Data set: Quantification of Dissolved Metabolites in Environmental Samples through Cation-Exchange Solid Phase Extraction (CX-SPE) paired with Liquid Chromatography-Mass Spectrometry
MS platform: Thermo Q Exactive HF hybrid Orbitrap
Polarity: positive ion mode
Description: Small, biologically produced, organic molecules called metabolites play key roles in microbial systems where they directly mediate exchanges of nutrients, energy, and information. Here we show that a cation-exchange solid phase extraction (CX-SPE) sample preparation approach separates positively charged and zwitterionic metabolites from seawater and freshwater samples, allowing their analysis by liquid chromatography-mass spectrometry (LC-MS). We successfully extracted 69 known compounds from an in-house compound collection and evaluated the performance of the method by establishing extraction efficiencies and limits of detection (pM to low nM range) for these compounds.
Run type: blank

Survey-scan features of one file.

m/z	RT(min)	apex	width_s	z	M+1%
144.081	3.20	3.7e4	22	-	-
140.118	3.20	3.0e4	54	-	-
100.087	3.20	2.1e4	11	-	-
167.154	3.20	2.0e4	8	-	-
91.042	3.20	1.9e4	20	-	-
121.040	3.22	7.6e4	38	-	-
150.091	3.22	2.3e4	8	-	-
108.056	3.22	2.0e4	22	-	-
141.066	3.22	1.9e4	18	-	-
152.118	3.22	1.6e4	6	-	-
252.113	3.24	5.6e4	7	-	-
134.097	3.24	2.6e4	25	-	-
179.064	3.24	2.5e4	11	-	-
121.076	3.24	2.4e4	12	-	-
258.243	3.24	2.2e4	15	-	-
388.254	3.24	1.7e4	8	-	-
131.082	3.24	1.5e4	7	-	-
106.065	3.25	2.9e4	19	-	-
369.135	3.25	2.8e4	14	-	-
207.124	3.25	2.1e4	11	-	-
279.159	3.27	2.5e4	32	-	-
461.273	3.27	2.5e4	37	-	-
211.107	3.27	2.0e4	6	-	-
493.327	3.27	1.9e4	7	-	-
259.148	3.27	1.5e4	7	-	-
313.143	3.28	2.7e4	134	-	-
73.085	3.28	2.5e4	20	-	-
421.233	3.28	2.0e4	8	-	-
317.171	3.28	1.8e4	15	-	-
251.223	3.28	1.7e4	8	-	-
590.064	3.30	2.7e4	15	-	-
189.066	3.30	2.6e4	31	-	-
158.096	3.30	2.6e4	260	-	-
344.228	3.30	2.0e4	12	-	-
139.050	3.31	8.4e4	46	-	-
198.185	3.31	2.7e4	153	-	-
226.108	3.31	2.6e4	76	-	-
288.207	3.31	2.5e4	49	-	-
280.170	3.31	2.1e4	12	-	-
82.053	3.31	2.0e4	8	-	-
227.322	3.31	2.0e4	24	-	-
663.453	3.31	1.7e4	6	-	-
140.034	3.33	7.2e4	11	-	-
227.183	3.33	2.1e4	45	-	-
139.098	3.33	2.1e4	42	-	-
157.134	3.33	1.9e4	13	-	-
370.186	3.33	1.9e4	11	-	-
108.045	3.33	1.9e4	8	-	-
122.024	3.35	6.6e4	14	-	-
162.055	3.35	2.5e4	17	-	-
217.107	3.35	2.0e4	9	-	-
136.971	3.35	1.9e4	14	-	-
209.129	3.35	1.8e4	8	-	-
410.183	3.35	1.7e4	12	-	-
216.095	3.36	2.9e4	72	-	-
406.057	3.36	2.8e4	12	-	-
394.189	3.36	2.8e4	28	-	-
251.054	3.36	2.5e4	47	-	-
131.082	3.36	2.4e4	23	-	-
198.149	3.36	2.1e4	42	-	-
101.079	3.36	1.9e4	19	-	-
422.202	3.36	1.8e4	10	-	-
115.095	3.36	1.7e4	12	-	-
474.144	3.38	2.5e4	10	-	-
207.124	3.38	2.4e4	8	-	-
366.211	3.38	2.3e4	7	-	-
86.097	3.38	2.3e4	14	-	-
137.082	3.38	1.6e4	10	-	-
180.109	3.38	1.6e4	11	-	-
680.480	3.39	2.7e4	48	-	-
109.102	3.39	2.5e4	51	-	-
113.060	3.39	2.1e4	51	-	-
246.134	3.39	1.9e4	8	-	-
371.327	3.39	1.6e4	7	-	-
126.077	3.41	3.5e4	9	-	-
75.094	3.41	2.1e4	19	-	-
170.129	3.41	1.6e4	6	-	-
82.945	3.41	1.5e4	7	-	-
383.134	3.42	3.3e4	133	-	-
218.211	3.42	2.0e4	8	-	-
179.064	3.42	1.8e4	7	-	-
493.327	3.42	1.8e4	10	-	-
149.060	3.42	1.6e4	9	-	-
93.034	3.44	3.0e4	129	-	-
148.112	3.44	2.8e4	105	-	-
171.055	3.44	2.5e4	19	-	-
358.162	3.44	1.8e4	5	-	-
154.086	3.45	2.0e4	29	-	-
194.129	3.45	1.9e4	27	-	-
172.097	3.45	1.4e4	8	-	-
67.030	3.47	2.3e4	36	-	-
141.113	3.49	2.0e4	39	-	-
96.058	3.49	2.0e4	7	-	-
121.076	3.49	2.0e4	6	-	-
175.098	3.50	2.3e4	51	-	-
288.144	3.50	2.0e4	16	-	-
226.053	3.50	1.9e4	21	-	-
135.102	3.50	1.8e4	5	-	-
150.113	3.52	9.4e4	17	-	-
475.297	3.52	3.1e4	109	-	-
91.042	3.52	2.0e4	17	-	-
280.169	3.52	1.5e4	7	-	-
255.112	3.53	5.0e4	9	-	-
126.077	3.53	3.1e4	4	-	-
107.050	3.53	2.9e4	105	-	-
461.139	3.53	2.8e4	47	-	-
123.081	3.53	2.4e4	47	-	-
680.994	3.53	2.2e4	16	-	-
94.053	3.53	2.2e4	26	-	-
161.096	3.53	2.1e4	13	-	-
281.150	3.53	2.0e4	18	-	-
302.305	3.55	4.1e4	255	-	-
88.022	3.55	1.9e4	8	-	-
198.149	3.55	1.9e4	8	-	-
466.990	3.55	1.8e4	12	-	-
89.060	3.55	1.7e4	7	-	-
147.055	3.56	1.0e5	23	-	-
130.006	3.56	4.2e4	11	-	-
227.183	3.56	2.1e4	9	-	-
294.133	3.56	2.1e4	7	-	-
550.709	3.56	2.1e4	16	-	-
132.056	3.56	2.0e4	28	-	-
111.081	3.56	1.8e4	8	-	-
245.079	3.56	1.7e4	7	-	-
146.060	3.56	1.7e4	17	-	-
329.171	3.56	1.6e4	9	-	-
146.118	3.56	1.4e4	6	-	-
474.145	3.58	2.6e4	8	-	-
217.107	3.58	2.5e4	22	-	-
403.234	3.58	2.4e4	112	-	-
178.986	3.58	2.4e4	174	-	-
163.087	3.58	2.1e4	16	-	-
318.301	3.58	1.6e4	4	-	-
170.096	3.58	1.5e4	5	-	-
371.092	3.59	4.0e4	149	-	-
97.084	3.59	3.5e4	19	-	-
136.076	3.59	3.0e4	44	-	-
299.160	3.59	2.5e4	50	-	-
170.078	3.59	2.4e4	11	-	-
96.058	3.59	1.8e4	15	-	-
168.102	3.59	1.6e4	10	-	-
155.081	3.63	3.5e4	26	-	-
126.077	3.63	3.5e4	10	-	-
216.095	3.63	2.2e4	5	-	-
157.134	3.63	2.2e4	14	-	-
370.234	3.63	2.0e4	10	-	-
152.071	3.63	1.6e4	16	-	-
101.079	3.63	1.5e4	12	-	-
125.079	3.64	5.4e4	16	-	-
421.233	3.64	2.5e4	18	-	-
82.945	3.64	1.8e4	9	-	-
432.281	3.64	1.8e4	11	-	-
286.202	3.64	1.6e4	8	-	-
479.118	3.66	9.3e4	19	1	19
282.030	3.66	7.2e4	328	-	-
505.120	3.66	3.0e4	50	-	-
227.317	3.66	2.0e4	15	-	-
461.273	3.67	2.2e4	6	-	-
319.055	3.67	2.1e4	18	-	-
416.215	3.67	2.1e4	9	-	-
421.064	3.67	1.7e4	6	-	-
151.032	3.69	2.9e4	65	-	-
61.061	3.69	2.3e4	38	-	-
182.118	3.69	2.0e4	18	-	-
445.667	3.69	1.8e4	10	-	-
302.138	3.69	1.8e4	10	-	-
105.045	3.70	1.2e5	6	-	-
540.535	3.70	2.7e4	93	-	-
91.042	3.70	1.9e4	25	-	-
167.154	3.70	1.8e4	7	-	-
317.171	3.70	1.8e4	11	-	-
173.100	3.72	7.8e4	9	-	-
144.102	3.72	3.1e4	54	-	-
126.055	3.72	2.6e4	22	-	-
340.122	3.72	1.9e4	12	-	-
95.050	3.72	1.8e4	6	-	-
136.971	3.72	1.7e4	9	-	-
280.170	3.72	1.5e4	6	-	-
170.096	3.72	1.4e4	5	-	-
174.106	3.74	2.9e4	7	-	-
398.265	3.74	2.8e4	237	-	-
218.211	3.74	2.0e4	10	-	-
294.133	3.74	1.7e4	14	-	-
304.176	3.74	1.6e4	7	-	-
197.983	3.75	4.5e4	4	-	-
179.118	3.75	2.5e4	109	-	-
406.057	3.75	2.2e4	11	-	-
209.013	3.75	1.8e4	8	-	-
397.398	3.75	1.7e4	10	-	-
210.185	3.75	1.7e4	6	-	-
406.204	3.75	1.6e4	7	-	-
101.108	3.77	2.1e4	29	-	-
61.068	3.77	1.8e4	8	-	-
135.102	3.77	1.7e4	8	-	-
485.064	3.78	4.0e4	5	-	-
346.118	3.78	3.9e4	4	-	-
355.102	3.78	3.9e4	105	-	-
422.203	3.78	2.0e4	8	-	-
167.118	3.78	1.9e4	10	-	-
189.066	3.78	1.8e4	9	-	-
314.179	3.78	1.5e4	6	-	-
105.045	3.80	1.1e5	4	-	-
273.976	3.80	4.1e4	5	-	-
143.154	3.80	1.9e4	24	-	-
154.050	3.83	2.4e4	6	-	-
302.223	3.83	2.0e4	22	-	-
255.207	3.83	1.8e4	18	-	-
286.201	3.83	1.8e4	9	-	-
277.199	3.84	4.1e4	174	-	-
225.123	3.84	2.1e4	10	-	-
261.160	3.84	1.9e4	13	-	-
173.092	3.84	1.9e4	10	-	-
461.273	3.84	1.8e4	6	-	-
209.129	3.84	1.8e4	15	-	-
127.050	3.84	1.7e4	17	-	-
119.086	3.84	1.6e4	8	-	-
411.109	3.86	2.8e4	16	-	-
297.192	3.86	1.9e4	22	-	-
136.039	3.86	1.8e4	5	-	-
315.218	3.86	1.6e4	7	-	-
128.071	3.88	3.3e4	61	-	-
82.945	3.88	2.4e4	55	-	-
150.091	3.88	2.0e4	19	-	-
141.113	3.88	1.8e4	8	-	-
165.139	3.88	1.6e4	11	-	-
112.062	3.89	4.6e4	7	-	-
156.102	3.89	3.0e4	97	-	-
86.097	3.89	2.7e4	33	-	-
134.097	3.89	2.7e4	19	-	-
390.238	3.89	1.9e4	7	-	-
157.134	3.89	1.8e4	6	-	-
439.210	3.89	1.7e4	11	-	-
82.049	3.89	1.6e4	8	-	-
132.102	3.91	9.1e4	8	-	-
424.104	3.91	5.5e4	21	-	-
318.300	3.91	2.4e4	75	-	-
153.077	3.91	2.4e4	144	-	-
106.066	3.91	2.4e4	19	-	-
382.201	3.91	1.9e4	8	-	-
137.082	3.91	1.7e4	10	-	-
105.045	3.92	1.2e5	26	-	-
102.055	3.92	5.6e4	16	-	-
315.301	3.92	4.6e4	22	-	-
99.068	3.92	4.6e4	19	-	-
144.927	3.92	3.2e4	99	-	-
244.264	3.92	3.1e4	49	-	-
97.065	3.92	2.6e4	67	-	-
126.077	3.92	2.5e4	10	-	-
258.279	3.92	2.1e4	10	-	-
179.064	3.92	2.0e4	25	-	-
369.135	3.92	1.9e4	9	-	-
344.228	3.92	1.9e4	15	-	-
354.337	3.92	1.8e4	15	-	-
73.085	3.92	1.5e4	9	-	-
230.248	3.94	9.7e4	23	-	-
145.097	3.94	3.8e4	30	-	-
366.051	3.94	3.5e4	17	-	-
224.100	3.94	2.7e4	175	-	-
136.971	3.94	2.5e4	33	-	-
121.076	3.94	1.8e4	20	-	-
152.071	3.94	1.8e4	8	-	-
84.045	3.95	3.4e4	26	-	-
281.150	3.95	2.0e4	39	-	-
135.102	3.95	1.8e4	8	-	-
328.202	3.95	1.7e4	6	-	-
246.243	3.97	4.4e4	296	-	-
280.170	3.97	2.6e4	8	-	-
94.053	3.97	2.5e4	25	-	-
493.327	3.97	2.2e4	49	-	-
352.321	3.97	2.2e4	11	-	-
216.095	3.97	2.1e4	17	-	-
183.113	3.97	2.1e4	22	-	-
294.134	3.97	2.0e4	6	-	-
406.057	3.97	2.0e4	7	-	-
245.096	3.97	1.7e4	10	-	-
151.012	3.99	2.8e4	29	-	-
302.138	3.99	2.1e4	15	-	-
245.113	3.99	1.8e4	8	-	-
82.053	3.99	1.7e4	21	-	-
82.066	4.00	2.6e4	35	-	-
198.149	4.00	2.4e4	24	-	-
663.453	4.00	2.1e4	23	-	-
430.019	4.00	2.0e4	18	-	-
390.238	4.00	1.8e4	4	-	-
85.040	4.00	1.7e4	11	-	-
180.113	4.00	1.7e4	37	-	-
411.261	4.02	2.8e4	278	-	-
381.238	4.02	2.3e4	19	-	-
105.074	4.02	2.0e4	25	-	-
308.197	4.02	1.9e4	30	-	-
167.154	4.02	1.8e4	7	-	-
590.064	4.03	3.5e4	51	-	-
216.066	4.03	1.9e4	11	-	-
137.071	4.05	3.0e4	272	-	-
139.098	4.05	2.8e4	78	-	-
366.211	4.05	2.6e4	54	-	-
131.082	4.05	2.3e4	18	-	-
397.398	4.05	2.2e4	21	-	-
340.123	4.05	2.2e4	7	-	-
680.995	4.05	2.2e4	31	-	-
216.124	4.05	2.0e4	9	-	-
406.203	4.05	2.0e4	22	-	-
461.273	4.05	2.0e4	40	-	-
227.183	4.05	1.9e4	7	-	-
280.170	4.06	2.4e4	51	-	-
252.940	4.06	2.1e4	39	-	-
418.019	4.06	1.9e4	14	-	-
151.033	4.06	1.8e4	11	-	-
218.211	4.06	1.8e4	45	-	-
717.127	4.08	1.6e4	7	-	-
251.223	4.08	1.6e4	8	-	-
164.038	4.10	6.2e4	22	-	-
161.005	4.10	2.8e4	15	-	-
247.166	4.10	2.8e4	54	-	-
391.190	4.10	2.5e4	35	-	-
246.134	4.10	2.1e4	7	-	-
256.264	4.10	2.1e4	8	-	-
166.086	4.10	2.0e4	6	-	-
212.164	4.10	1.8e4	10	-	-
159.999	4.10	1.8e4	8	-	-
163.087	4.10	1.7e4	15	-	-
143.154	4.10	1.6e4	19	-	-
358.162	4.11	2.5e4	70	-	-
189.020	4.11	2.4e4	14	-	-
288.207	4.11	2.3e4	5	-	-
289.249	4.11	2.1e4	47	-	-
158.118	4.11	2.0e4	14	-	-
536.166	4.11	1.9e4	12	-	-
158.081	4.11	1.9e4	25	-	-
244.118	4.11	1.7e4	9	-	-
190.098	4.11	1.5e4	11	-	-
331.202	4.13	3.1e4	292	-	-
172.097	4.13	3.1e4	38	-	-
138.969	4.13	2.4e4	9	-	-
410.183	4.13	2.3e4	27	-	-
154.086	4.13	2.0e4	14	-	-
358.201	4.13	2.0e4	10	-	-
504.124	4.13	1.8e4	9	-	-
232.061	4.13	1.8e4	15	-	-
103.087	4.16	8.0e4	4	-	-
131.163	4.16	2.7e4	68	-	-
209.128	4.16	1.9e4	12	-	-
162.055	4.16	1.7e4	12	-	-
215.103	4.17	2.6e4	64	-	-
217.107	4.17	2.3e4	25	-	-
194.129	4.17	2.0e4	26	-	-
289.176	4.17	1.6e4	28	-	-
78.956	4.19	2.1e4	57	-	-
89.080	4.19	1.9e4	15	-	-
205.097	4.19	1.8e4	10	-	-
461.139	4.21	3.0e4	55	-	-
126.077	4.21	2.6e4	20	-	-
506.039	4.21	2.2e4	105	-	-
108.056	4.21	2.1e4	53	-	-
225.123	4.21	2.0e4	24	-	-
406.056	4.21	1.8e4	17	-	-
89.060	4.21	1.7e4	8	-	-
185.129	4.21	1.6e4	22	-	-
317.171	4.21	1.5e4	12	-	-
113.084	4.21	1.4e4	8	-	-
369.101	4.22	2.5e4	16	-	-
308.197	4.22	1.9e4	13	-	-
67.030	4.22	1.8e4	14	-	-
352.321	4.22	1.7e4	8	-	-
319.055	4.22	1.6e4	13	-	-
240.142	4.22	1.4e4	5	-	-
146.081	4.24	3.5e4	33	-	-
82.053	4.24	2.0e4	10	-	-
131.082	4.25	1.9e4	9	-	-
114.067	4.25	1.7e4	21	-	-
91.042	4.25	1.7e4	27	-	-
170.129	4.27	1.9e4	12	-	-
152.071	4.27	1.7e4	6	-	-
111.081	4.27	1.5e4	5	-	-
158.118	4.28	1.9e4	15	-	-
85.040	4.28	1.5e4	8	-	-
216.095	4.30	2.6e4	30	-	-
100.087	4.30	2.3e4	97	-	-
189.020	4.30	2.3e4	19	-	-
382.201	4.30	1.9e4	8	-	-
228.215	4.30	1.8e4	12	-	-
314.179	4.31	2.0e4	40	-	-
127.050	4.31	1.4e4	8	-	-
136.076	4.33	2.3e4	103	-	-
399.347	4.33	2.1e4	27	-	-
370.186	4.33	1.9e4	25	-	-
255.207	4.33	1.9e4	9	-	-
210.185	4.33	1.9e4	7	-	-
439.211	4.33	1.8e4	24	-	-
288.144	4.33	1.7e4	10	-	-
237.076	4.33	1.4e4	8	-	-
98.084	4.35	3.3e4	22	-	-
132.056	4.35	2.2e4	28	-	-
151.033	4.36	2.3e4	36	-	-
202.108	4.36	1.8e4	17	-	-
245.095	4.36	1.8e4	7	-	-
164.118	4.36	1.7e4	24	-	-
105.045	4.38	1.2e5	8	-	-
96.058	4.38	2.6e4	65	-	-
412.992	4.38	2.1e4	11	-	-
